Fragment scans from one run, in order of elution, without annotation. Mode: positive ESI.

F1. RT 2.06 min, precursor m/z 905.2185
Very strong (>50%): m/z 163.0389
Medium (5-20%): m/z 164.0424; 374.0760; 585.1100; 411.0598; 429.0674; 747.1400; 393.0473; 567.1011; 586.1087
Weak (<5%): m/z 394.0455; 135.0482; 383.0795; 587.1104; 387.0619; 430.0746; 145.0278; 748.1467; 405.0745; 231.0141; 303.0460; 551.1224; 591.0944; 375.0401; 573.0822; 412.0609

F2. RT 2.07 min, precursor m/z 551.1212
Very strong (>50%): m/z 163.0383
Medium (5-20%): m/z 411.0610; 145.0275; 429.0706; 135.0458; 164.0417; 393.0476; 237.0037; 255.0166
Weak (<5%): m/z 374.0738; 218.9915; 273.0263; 146.0310; 231.0170; 405.0689; 375.0406; 213.0078; 365.0447; 431.0735; 117.0353; 377.0826; 124.9901; 361.0473; 323.0420; 394.0443; 194.9957; 413.0523; 430.0671; 341.0502; 412.0604; 387.0553

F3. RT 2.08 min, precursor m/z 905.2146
Very strong (>50%): m/z 163.0386
Medium (5-20%): m/z 585.1049; 393.0485; 374.0753; 747.1378; 411.0594; 429.0690; 387.0597; 567.1032; 164.0416; 145.0265; 412.0670; 405.0674
Weak (<5%): m/z 394.0501; 117.0344; 586.1099; 361.0460; 273.0249; 591.0992

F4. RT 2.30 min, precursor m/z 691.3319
Very strong (>50%): m/z 691.3317
Strong (20-50%): m/z 689.3168
Medium (5-20%): m/z 222.1115; 620.2550; 293.1864; 661.3192; 662.3240
Weak (<5%): m/z 455.2126; 674.3192; 673.3061; 563.1927; 618.2440; 621.2684

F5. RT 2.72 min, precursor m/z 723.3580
Very strong (>50%): m/z 222.1119; 287.0527; 293.1847
Strong (20-50%): m/z 723.3584; 252.1219; 193.0491; 531.3159; 510.2595
Medium (5-20%): m/z 721.3468; 223.1156; 250.1063; 532.3168; 689.3123; 511.2604; 153.0538; 529.2949; 693.3472; 294.1881; 123.0441; 155.1186; 291.1682; 512.2709; 557.2953; 323.1945; 690.3224; 691.3337; 321.1783; 220.0976; 561.3248; 100.0770
Weak (<5%): m/z 275.1361; 487.2394; 163.0376; 251.1371; 110.0990; 411.1596

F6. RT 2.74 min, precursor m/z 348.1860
Very strong (>50%): m/z 123.0442; 222.1122
Strong (20-50%): m/z 293.1849
Medium (5-20%): m/z 303.0487; 165.0539; 294.1889; 223.1146; 137.0579; 112.1129; 124.0459; 340.9957; 310.2092
Weak (<5%): m/z 163.0387; 221.1298; 266.1617; 219.0198; 341.9953; 129.1402; 304.0525; 224.1185; 342.9947; 258.1501; 110.9737; 261.0334

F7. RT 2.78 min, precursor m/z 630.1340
Very strong (>50%): m/z 303.0486; 331.0978
Strong (20-50%): m/z 377.0182; 201.0057; 395.0276; 325.0292; 129.0548; 503.0480; 304.0515; 219.0167; 334.0603
Medium (5-20%): m/z 419.0237; 340.9949; 324.0195; 158.9970; 359.0021; 98.9757; 485.0365; 185.0443; 347.0641; 143.0033; 476.0789; 504.0505; 185.0124; 378.0259; 215.0181; 420.0264; 187.0266; 261.0256; 257.0404; 335.0638; 170.9983; 245.0310

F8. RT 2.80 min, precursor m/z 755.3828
Very strong (>50%): m/z 222.1114; 723.3596; 293.1844; 531.3165
Strong (20-50%): m/z 724.3579; 193.0494
Medium (5-20%): m/z 755.3775; 294.1854; 725.3606; 532.3167; 317.0660; 323.1983; 540.2614; 155.1151; 250.1058; 252.1191; 721.3462; 163.0362; 557.2997; 752.3544; 753.3746; 223.1148; 112.1136; 720.3514; 321.1748; 375.2455; 303.0540; 533.3203; 541.2698; 178.0314; 510.2523

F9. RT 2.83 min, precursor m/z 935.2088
Very strong (>50%): m/z 303.0483
Strong (20-50%): m/z 649.1041
Medium (5-20%): m/z 334.0569; 631.0944; 485.0359; 201.0054; 158.9966; 503.0508; 219.0162; 401.0190; 340.9926; 359.0064; 650.1100; 325.0582; 395.0235; 377.0194; 222.1156; 142.9998; 304.0523; 347.0640; 632.1042; 419.0250; 476.5733; 443.0282
Weak (<5%): m/z 305.0547; 317.0634; 378.0194; 129.0533

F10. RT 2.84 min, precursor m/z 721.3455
Very strong (>50%): m/z 222.1124; 293.1852
Strong (20-50%): m/z 252.1228; 689.3159; 531.3148; 721.3533
Medium (5-20%): m/z 323.1944; 690.3201; 193.0490; 250.1071; 153.0548; 223.1154; 561.3281; 487.2428; 529.3002; 294.1868; 543.3148; 221.1282; 411.1540; 123.0440; 708.3493
Weak (<5%): m/z 504.2728; 532.3193; 220.0989; 707.3575; 251.1390; 703.3266; 457.2311; 719.3218; 691.3254; 100.0751; 155.1195; 482.2272; 112.1121; 321.1802; 538.3023

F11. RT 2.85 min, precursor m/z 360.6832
Very strong (>50%): m/z 153.0543; 222.1117; 123.0436
Strong (20-50%): m/z 293.1852; 193.0492
Medium (5-20%): m/z 252.1211; 223.1143; 165.0540; 270.1472; 112.1114; 323.1958; 154.0582; 163.0368; 312.0857; 194.0555; 137.0578; 360.6855; 294.1853; 124.0469; 310.2097; 155.1195
Weak (<5%): m/z 129.1380; 221.1280; 178.0237; 135.0404; 354.0949; 184.1396; 167.0708; 350.2397; 150.0300; 220.0942

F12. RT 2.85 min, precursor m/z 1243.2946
Very strong (>50%): m/z 633.1416
Strong (20-50%): m/z 634.1447; 303.0488
Medium (5-20%): m/z 331.0988; 635.1440; 631.1022; 649.1052; 630.0501; 304.0520
Weak (<5%): m/z 332.1069; 629.0450; 303.0975

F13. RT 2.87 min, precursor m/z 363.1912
Very strong (>50%): m/z 222.1119; 123.0436; 153.0540; 293.1851
Strong (20-50%): m/z 252.1220; 193.0483
Medium (5-20%): m/z 223.1153; 129.1368; 165.0546; 112.1116; 178.0246; 323.1957; 154.0580; 137.0581; 253.1238
Weak (<5%): m/z 224.1098; 124.0488; 194.0531; 294.1921; 163.0373; 312.0846; 150.0342; 167.0758; 201.0026; 355.0984; 135.0431; 166.0554; 324.1949; 236.1281; 221.1268

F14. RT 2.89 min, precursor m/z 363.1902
Very strong (>50%): m/z 193.0494; 222.1120
Strong (20-50%): m/z 293.1858; 153.0547; 123.0442; 165.0539; 178.0249
Medium (5-20%): m/z 194.0518; 150.0312; 163.0381; 223.1155; 112.1109; 360.6860; 220.0932; 294.1881; 252.1201
Weak (<5%): m/z 323.1980; 137.0583; 291.1718; 270.1476; 124.0479; 129.1391; 221.1280; 312.0860

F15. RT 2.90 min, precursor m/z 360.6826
Very strong (>50%): m/z 193.0486; 222.1123
Strong (20-50%): m/z 123.0435; 293.1862; 178.0248; 153.0535
Medium (5-20%): m/z 194.0513; 112.1106; 145.0292; 163.0395; 150.0310; 165.0533; 223.1161; 129.1372; 252.1230; 137.0603; 294.1940; 360.6811; 273.2188

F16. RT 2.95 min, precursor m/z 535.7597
Very strong (>50%): m/z 526.7532; 527.2555
Strong (20-50%): m/z 527.7609; 528.2620
Medium (5-20%): m/z 457.2027; 457.7035; 456.1973; 528.7648; 456.6987; 112.0754; 412.3190; 145.0483; 253.1957
Weak (<5%): m/z 414.3351; 535.7560; 458.2119; 161.1321; 127.0393; 115.0394; 529.2692; 479.1377; 159.1149; 157.1006; 413.3205; 133.0494; 149.0957; 100.0762; 430.3340; 163.0587; 271.2049; 505.7206; 109.1023

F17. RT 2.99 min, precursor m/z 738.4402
Very strong (>50%): m/z 738.4401; 736.4247
Weak (<5%): m/z 222.1127; 293.1862; 723.3536

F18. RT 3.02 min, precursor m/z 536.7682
Very strong (>50%): m/z 527.7627
Strong (20-50%): m/z 528.2642
Medium (5-20%): m/z 457.2048; 528.7659; 457.7044; 414.3345; 112.0756; 529.2660
Weak (<5%): m/z 526.7516; 161.1315; 536.7684; 415.3387; 458.2089; 145.0502; 527.2543; 163.0588; 456.1967; 456.6959

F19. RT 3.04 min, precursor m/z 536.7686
Very strong (>50%): m/z 527.7620; 457.2054; 528.2634
Strong (20-50%): m/z 457.7064; 528.7646
Medium (5-20%): m/z 161.1320; 458.2072; 536.7678; 414.3361; 255.2101; 145.0503; 529.2667
Weak (<5%): m/z 112.0761; 432.3464; 526.7529; 415.3366; 163.0606; 115.0387; 133.0499; 147.1160; 527.2558; 273.2210; 458.7073; 162.1342; 127.0385; 456.1973; 149.0950; 131.0860; 461.7354; 256.2130; 479.1378; 456.7003; 499.2381

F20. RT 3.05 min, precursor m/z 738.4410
Very strong (>50%): m/z 738.4413; 736.4255
Weak (<5%): m/z 222.1108

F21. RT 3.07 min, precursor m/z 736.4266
Very strong (>50%): m/z 736.4278
Weak (<5%): m/z 162.1272

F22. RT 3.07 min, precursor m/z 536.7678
Very strong (>50%): m/z 457.2047; 527.7614; 528.2616
Strong (20-50%): m/z 457.7041
Medium (5-20%): m/z 536.7650; 161.1318; 526.7508; 458.2056; 528.7623; 414.3344; 458.7105; 145.0495; 255.2107; 529.2657; 527.2561; 432.3459; 456.1982; 456.6991; 149.0962; 461.7366
Weak (<5%): m/z 131.0841; 415.3387; 273.2207; 163.0593; 222.1134; 241.0677; 147.1169; 149.1330; 162.1345; 121.1025; 535.2534; 157.0966; 115.0368; 513.2505; 534.7480; 519.2476

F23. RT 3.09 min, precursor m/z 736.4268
Very strong (>50%): m/z 736.4266
Weak (<5%): m/z 162.1269; 222.1105

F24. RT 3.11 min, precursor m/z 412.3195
Very strong (>50%): m/z 412.3204
Strong (20-50%): m/z 354.1510
Medium (5-20%): m/z 123.0457; 120.0830; 325.6805; 219.0162

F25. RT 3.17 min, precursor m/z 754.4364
Very strong (>50%): m/z 754.4374
Strong (20-50%): m/z 719.3270; 751.3524; 222.1095; 736.4267
Medium (5-20%): m/z 720.3311; 738.4402; 752.3615; 718.4134; 416.1734; 114.0908; 737.4285; 293.1852; 165.1155; 752.4393; 721.3402; 250.1066; 193.0489; 560.3163; 531.3118; 251.1094; 321.1786; 251.1801; 723.3589; 252.1243; 412.3191
Weak (<5%): m/z 559.3118; 322.1877; 223.1177; 145.0485; 705.3535; 526.2531

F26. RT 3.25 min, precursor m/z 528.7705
Very strong (>50%): m/z 528.7695
Medium (5-20%): m/z 457.2024; 519.7667; 416.3522; 457.7020; 520.2656; 161.1318
Weak (<5%): m/z 255.2066; 145.0486; 417.3560; 520.7640; 458.2095; 163.0561; 133.0486; 127.0383; 479.1345; 114.0912; 426.3344; 424.3189; 147.1138; 126.1306; 521.2546; 523.7531; 124.1114

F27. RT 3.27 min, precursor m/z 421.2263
Very strong (>50%): m/z 340.2001; 412.3209
Strong (20-50%): m/z 268.0797; 124.0390; 340.7004; 413.3226; 106.0286; 414.3357
Medium (5-20%): m/z 341.2079; 250.0696; 127.0398; 269.0865; 341.7095; 394.3053
Weak (<5%): m/z 145.0511; 196.0611; 415.3469; 167.0663; 418.3613; 162.1301; 97.0308; 416.3482

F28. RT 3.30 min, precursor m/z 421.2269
Very strong (>50%): m/z 412.3203; 340.2007; 414.3353; 341.2070
Strong (20-50%): m/z 268.0810; 124.0388; 413.3212; 341.7107; 340.7011; 415.3372
Medium (5-20%): m/z 106.0296; 250.0701; 269.0818; 342.2120; 127.0387; 115.0378; 145.0487; 97.0284; 125.0416
Weak (<5%): m/z 396.3303; 166.0464; 162.1281; 416.3449; 109.0292; 208.0590; 412.1170; 196.0581

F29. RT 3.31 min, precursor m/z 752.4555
Very strong (>50%): m/z 752.4532
Medium (5-20%): m/z 222.1117; 252.1207; 750.4344; 220.0950
Weak (<5%): m/z 293.1841; 193.0514

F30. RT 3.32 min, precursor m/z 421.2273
Very strong (>50%): m/z 340.2007; 412.3201; 414.3345; 124.0395; 268.0812; 341.2071
Strong (20-50%): m/z 340.7011; 413.3221
Medium (5-20%): m/z 106.0287; 341.7090; 415.3382; 250.0696; 109.0287; 394.3099; 127.0383; 269.0846; 145.0487; 342.2115
Weak (<5%): m/z 162.1283; 251.0728; 97.0288; 396.3248; 125.0420; 259.1750; 416.3450; 208.0607; 395.3120; 310.0890

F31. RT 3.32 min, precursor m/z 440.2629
Very strong (>50%): m/z 306.1539
Strong (20-50%): m/z 144.1008; 440.2629
Medium (5-20%): m/z 288.1437; 93.0703; 307.1593; 91.0526; 246.1322; 270.1326; 126.0914; 397.1847; 145.1028
Weak (<5%): m/z 289.0526

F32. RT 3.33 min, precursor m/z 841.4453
Very strong (>50%): m/z 841.4455
Weak (<5%): m/z 222.1084; 162.1261; 724.3634; 268.0827

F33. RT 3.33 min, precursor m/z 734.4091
Very strong (>50%): m/z 734.4090
Medium (5-20%): m/z 732.3912
Weak (<5%): m/z 222.1115; 293.1820; 255.2120; 193.0475; 145.0493

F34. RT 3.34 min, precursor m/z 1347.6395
Very strong (>50%): m/z 415.3192
Strong (20-50%): m/z 413.3017; 273.2200; 399.3242; 416.3221; 417.3341; 163.0597; 381.3149; 271.2044
Medium (5-20%): m/z 414.3073; 401.3396; 400.3285; 255.2114; 259.0785; 418.3380; 274.2208; 575.3551; 577.3695; 145.0505; 253.1948; 597.3925; 97.0267; 382.3159; 325.1136; 419.3489; 295.1021; 283.2402; 580.3911; 133.0490; 272.2096; 579.3850; 578.3728; 576.3554; 127.0401; 435.3512
Weak (<5%): m/z 241.0702

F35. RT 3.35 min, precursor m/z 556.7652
Very strong (>50%): m/z 526.7538; 527.2552
Strong (20-50%): m/z 456.1953; 556.7624; 456.6961
Medium (5-20%): m/z 149.0957; 253.1936; 528.2598; 527.7565; 163.1115; 518.2437; 472.3368; 512.2409; 518.7402; 547.7609; 145.0481; 517.7486; 412.3178; 479.1347; 457.2003; 127.0388; 254.1978; 548.2598; 157.0999; 140.1061; 131.0839; 163.0581; 473.3408
Weak (<5%): m/z 121.1011; 158.1018; 512.7415; 115.0401; 413.3220; 159.1148; 109.1011; 145.0990

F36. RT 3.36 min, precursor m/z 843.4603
Very strong (>50%): m/z 843.4615
Strong (20-50%): m/z 841.4450
Medium (5-20%): m/z 303.0483
Weak (<5%): m/z 97.0300; 293.1838; 162.1257; 147.0447

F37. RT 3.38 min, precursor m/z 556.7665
Very strong (>50%): m/z 526.7552
Strong (20-50%): m/z 527.2562; 456.1975
Medium (5-20%): m/z 527.7572; 456.6986; 556.7662; 253.1954; 518.2451; 149.0957; 517.7495; 145.0496; 457.2007; 163.1116; 528.2586; 512.2408
Weak (<5%): m/z 157.1005; 518.7448; 412.3217; 131.0853; 472.3406; 121.1008; 547.7601; 147.1166; 519.2466; 133.1014; 140.1057; 548.2613; 512.7446; 127.0393; 163.0589; 145.1002; 254.1997; 460.7382; 271.2049; 535.7410

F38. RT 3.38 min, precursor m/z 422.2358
Very strong (>50%): m/z 414.3359; 341.2089
Strong (20-50%): m/z 268.0808; 341.7098; 124.0394; 415.3385
Medium (5-20%): m/z 106.0291; 250.0703; 342.2105; 416.3417
Weak (<5%): m/z 127.0389; 269.0845; 109.0290; 396.3249; 412.3195; 145.0489; 340.2001; 342.7101; 97.0288; 125.0425

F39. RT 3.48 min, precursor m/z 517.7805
Very strong (>50%): m/z 416.3530
Strong (20-50%): m/z 417.3553
Medium (5-20%): m/z 145.0496; 163.0602; 255.2105; 115.0394; 127.0388
Weak (<5%): m/z 133.0500; 97.0287; 418.3572; 273.2218; 295.1024; 259.0817; 161.1331

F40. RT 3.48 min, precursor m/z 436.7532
Very strong (>50%): m/z 416.3524
Strong (20-50%): m/z 417.3548
Medium (5-20%): m/z 145.0494; 255.2105; 163.0604
Weak (<5%): m/z 273.2203; 161.1323; 418.3582; 115.0393; 127.0394; 97.0286; 241.0704; 398.3402

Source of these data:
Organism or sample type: Solanum lycopersicum
Acquired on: maXis
Preparation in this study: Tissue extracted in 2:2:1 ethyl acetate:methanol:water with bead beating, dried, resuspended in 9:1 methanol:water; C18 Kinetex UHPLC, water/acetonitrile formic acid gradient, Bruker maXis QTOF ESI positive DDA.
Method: maXis QTOF, C18, positive mode
Material: petiole
Dataset: 3D Nightshade MaXis
